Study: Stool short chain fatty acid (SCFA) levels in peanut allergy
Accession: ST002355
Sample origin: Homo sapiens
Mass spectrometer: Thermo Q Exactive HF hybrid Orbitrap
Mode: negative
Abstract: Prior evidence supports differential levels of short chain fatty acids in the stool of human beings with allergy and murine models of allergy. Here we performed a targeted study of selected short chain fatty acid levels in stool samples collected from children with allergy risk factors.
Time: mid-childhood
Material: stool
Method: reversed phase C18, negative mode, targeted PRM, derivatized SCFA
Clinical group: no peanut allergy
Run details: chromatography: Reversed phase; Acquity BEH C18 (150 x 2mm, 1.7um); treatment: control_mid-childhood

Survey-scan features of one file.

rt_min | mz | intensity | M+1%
9.46 | 336.076 | 1.1e4 | -
9.46 | 463.079 | 7.9e3 | -
9.46 | 186.934 | 6.7e3 | -
9.46 | 398.887 | 5.6e3 | -
9.46 | 366.931 | 5.2e3 | -
9.46 | 368.087 | 2.3e4 | -
9.46 | 191.107 | 8.0e3 | -
9.46 | 261.893 | 7.7e3 | -
9.46 | 199.097 | 5.1e3 | -
9.47 | 413.890 | 1.2e4 | -
9.47 | 437.849 | 9.6e3 | -
9.47 | 159.102 | 8.3e3 | -
9.47 | 197.923 | 7.0e3 | -
9.47 | 322.887 | 1.6e4 | -
9.47 | 227.129 | 1.4e4 | -
9.47 | 235.992 | 1.2e4 | -
9.47 | 339.200 | 7.8e3 | -
9.47 | 324.883 | 7.7e3 | -
9.47 | 351.901 | 7.1e3 | -
9.47 | 181.017 | 8.0e3 | -
9.48 | 294.886 | 9.6e3 | -
9.48 | 234.935 | 9.1e3 | -
9.48 | 218.963 | 7.6e3 | -
9.48 | 225.916 | 6.7e3 | -
9.49 | 219.931 | 9.1e3 | -
9.51 | 427.859 | 2.9e4 | -
9.51 | 365.985 | 2.6e4 | -
9.51 | 303.116 | 2.5e4 | -
9.51 | 174.914 | 2.4e4 | -
9.52 | 382.051 | 3.2e4 | -
9.52 | 442.005 | 2.9e4 | -
9.52 | 369.081 | 2.9e4 | -
9.52 | 333.106 | 2.7e4 | -
9.52 | 278.094 | 2.2e4 | -
9.53 | 385.055 | 3.3e4 | -
9.53 | 380.052 | 3.2e4 | -
9.53 | 478.248 | 2.7e4 | -
9.53 | 357.059 | 2.7e4 | -
9.53 | 331.020 | 2.4e4 | -
9.53 | 376.014 | 2.8e4 | -
9.53 | 174.915 | 1.9e4 | -
9.53 | 304.123 | 1.8e4 | -
9.54 | 174.997 | 2.3e4 | -
9.57 | 182.921 | 2.4e4 | -
9.57 | 366.931 | 8.5e3 | -
9.57 | 154.918 | 7.5e3 | -
9.57 | 180.931 | 6.6e3 | -
9.57 | 301.113 | 6.1e3 | -
9.57 | 178.994 | 5.9e3 | -
9.58 | 281.138 | 1.7e4 | -
9.58 | 302.109 | 1.6e4 | -
9.58 | 176.817 | 1.6e4 | -
9.58 | 242.176 | 7.8e3 | -
9.58 | 329.127 | 1.8e4 | -
9.59 | 252.924 | 2.3e4 | -
9.59 | 339.912 | 7.1e3 | -
9.59 | 194.966 | 5.8e3 | -
9.59 | 228.964 | 6.1e3 | -
9.59 | 188.907 | 5.9e3 | -
9.59 | 287.913 | 5.7e3 | -
9.60 | 336.176 | 2.2e4 | -
9.60 | 227.129 | 1.2e4 | -
9.60 | 168.030 | 1.0e4 | -
9.60 | 231.956 | 6.6e3 | -
9.60 | 308.157 | 1.7e4 | -
9.60 | 339.912 | 7.7e3 | -
9.61 | 151.039 | 1.3e4 | -
9.61 | 356.941 | 6.4e3 | -
9.62 | 447.910 | 5.4e3 | -
9.62 | 421.843 | 5.3e3 | -
9.63 | 339.910 | 6.4e3 | -
9.63 | 257.819 | 5.9e3 | -
9.63 | 171.980 | 1.2e4 | -
9.64 | 265.911 | 5.4e3 | -
9.64 | 215.010 | 1.6e4 | -
9.64 | 318.062 | 8.3e3 | -
9.64 | 261.100 | 7.4e3 | -
9.64 | 392.870 | 5.8e3 | -
9.65 | 307.105 | 6.3e3 | -
9.65 | 182.921 | 2.3e4 | -
9.65 | 187.134 | 6.9e3 | -
9.66 | 334.912 | 7.7e3 | -
9.66 | 443.832 | 6.2e3 | -
9.66 | 278.971 | 5.8e3 | -
9.66 | 232.998 | 5.6e3 | -
9.66 | 259.069 | 5.8e3 | -
9.66 | 322.905 | 5.2e3 | -
9.66 | 226.900 | 5.1e3 | -
9.67 | 174.915 | 1.8e4 | -
9.67 | 235.863 | 1.4e4 | -
9.67 | 239.189 | 7.1e3 | -
9.67 | 184.918 | 1.0e4 | -
9.68 | 156.987 | 5.7e3 | -
9.69 | 174.997 | 2.0e4 | -
9.69 | 235.990 | 1.5e4 | -
9.69 | 181.016 | 9.9e3 | -
9.69 | 471.220 | 5.9e3 | -
9.69 | 309.100 | 2.7e4 | -
9.69 | 272.955 | 6.5e3 | -
9.70 | 166.926 | 2.5e4 | -
9.70 | 381.089 | 9.7e3 | -
9.70 | 440.133 | 1.1e4 | -
9.70 | 418.847 | 5.1e3 | -
9.70 | 315.074 | 2.0e4 | -
9.70 | 378.070 | 5.6e3 | -
9.71 | 339.911 | 7.2e3 | -
9.71 | 180.813 | 5.9e3 | -
9.71 | 172.957 | 5.4e3 | -
9.71 | 208.073 | 5.2e3 | -
9.71 | 385.091 | 8.2e3 | -
9.71 | 261.915 | 5.4e3 | -
9.72 | 326.855 | 6.1e3 | -
9.72 | 323.939 | 5.7e3 | -
9.73 | 285.085 | 7.6e3 | -
9.73 | 236.068 | 6.5e3 | -
9.73 | 431.230 | 9.3e3 | -
9.73 | 258.066 | 7.2e3 | -
9.73 | 226.900 | 5.2e3 | -
9.73 | 471.243 | 5.2e3 | -
9.74 | 181.017 | 8.5e3 | -
9.75 | 172.982 | 6.3e3 | -
9.75 | 283.947 | 6.0e3 | -
9.76 | 339.912 | 9.4e3 | -
9.76 | 345.096 | 7.2e3 | -
9.76 | 189.053 | 5.7e3 | -
9.76 | 249.905 | 5.5e3 | -
9.76 | 192.041 | 2.8e4 | -
9.77 | 267.887 | 6.4e3 | -
9.77 | 276.923 | 5.9e3 | -
9.77 | 360.975 | 5.2e3 | -
9.77 | 360.173 | 1.6e4 | -
9.78 | 257.082 | 9.0e3 | -
9.78 | 389.892 | 6.1e3 | -
9.78 | 174.998 | 1.6e4 | -
9.78 | 258.029 | 6.4e3 | -
9.79 | 285.048 | 1.1e4 | -
9.79 | 447.128 | 5.2e3 | -
9.80 | 174.996 | 1.6e4 | -
9.80 | 324.943 | 6.3e3 | -
9.80 | 210.929 | 6.5e3 | -
9.80 | 265.911 | 5.8e3 | -
9.80 | 264.910 | 5.4e3 | -
9.80 | 327.164 | 5.3e3 | -
9.80 | 407.281 | 5.3e3 | -
9.81 | 453.287 | 1.3e4 | 31
9.81 | 339.912 | 7.6e3 | -
9.81 | 435.895 | 5.3e3 | -
9.81 | 172.983 | 1.5e4 | -
9.82 | 270.029 | 1.1e4 | -
9.82 | 234.977 | 6.4e3 | -
9.82 | 363.877 | 6.0e3 | -
9.82 | 207.878 | 5.9e3 | -
9.82 | 360.975 | 5.2e3 | -
9.82 | 190.062 | 7.9e3 | -
9.82 | 298.145 | 6.4e3 | -
9.82 | 354.897 | 5.3e3 | -
9.82 | 280.058 | 5.3e3 | -
9.82 | 297.048 | 2.1e4 | -
9.82 | 234.052 | 1.7e4 | -
9.83 | 182.921 | 2.2e4 | -
9.83 | 489.830 | 5.2e3 | -
9.83 | 196.944 | 5.8e3 | -
9.83 | 180.813 | 5.4e3 | -
9.84 | 155.873 | 6.1e3 | -
9.84 | 317.893 | 5.3e3 | -
9.84 | 164.835 | 5.3e3 | -
9.84 | 298.888 | 5.3e3 | -
9.85 | 287.913 | 5.5e3 | -
9.85 | 227.122 | 5.3e3 | -
9.86 | 366.888 | 6.6e3 | -
9.86 | 177.952 | 5.4e3 | -
9.86 | 275.115 | 5.7e3 | -
9.87 | 338.077 | 1.5e4 | -
9.87 | 368.978 | 1.1e4 | -
9.87 | 180.929 | 1.0e4 | -
9.87 | 354.122 | 7.7e3 | -
9.87 | 228.960 | 6.0e3 | -
9.87 | 423.844 | 5.9e3 | -
9.87 | 159.886 | 5.8e3 | -
9.88 | 174.914 | 2.0e4 | -
9.88 | 182.921 | 2.0e4 | -
9.88 | 366.980 | 1.6e4 | -
9.88 | 385.091 | 1.5e4 | -
9.88 | 384.082 | 1.1e4 | -
9.88 | 197.060 | 5.7e3 | -
9.88 | 202.961 | 5.7e3 | -
9.88 | 235.862 | 1.5e4 | -
9.89 | 271.086 | 7.1e3 | -
9.90 | 410.813 | 5.3e3 | -
9.91 | 226.997 | 3.3e4 | -
9.91 | 181.016 | 1.0e4 | -
9.91 | 339.912 | 7.2e3 | -
9.91 | 256.937 | 5.8e3 | -
9.91 | 243.012 | 5.5e3 | -
9.91 | 431.230 | 8.7e3 | -
9.92 | 310.124 | 1.3e4 | -
9.92 | 196.947 | 7.8e3 | -
9.92 | 401.883 | 5.2e3 | -
9.92 | 327.114 | 8.8e3 | -
9.92 | 260.068 | 6.9e3 | -
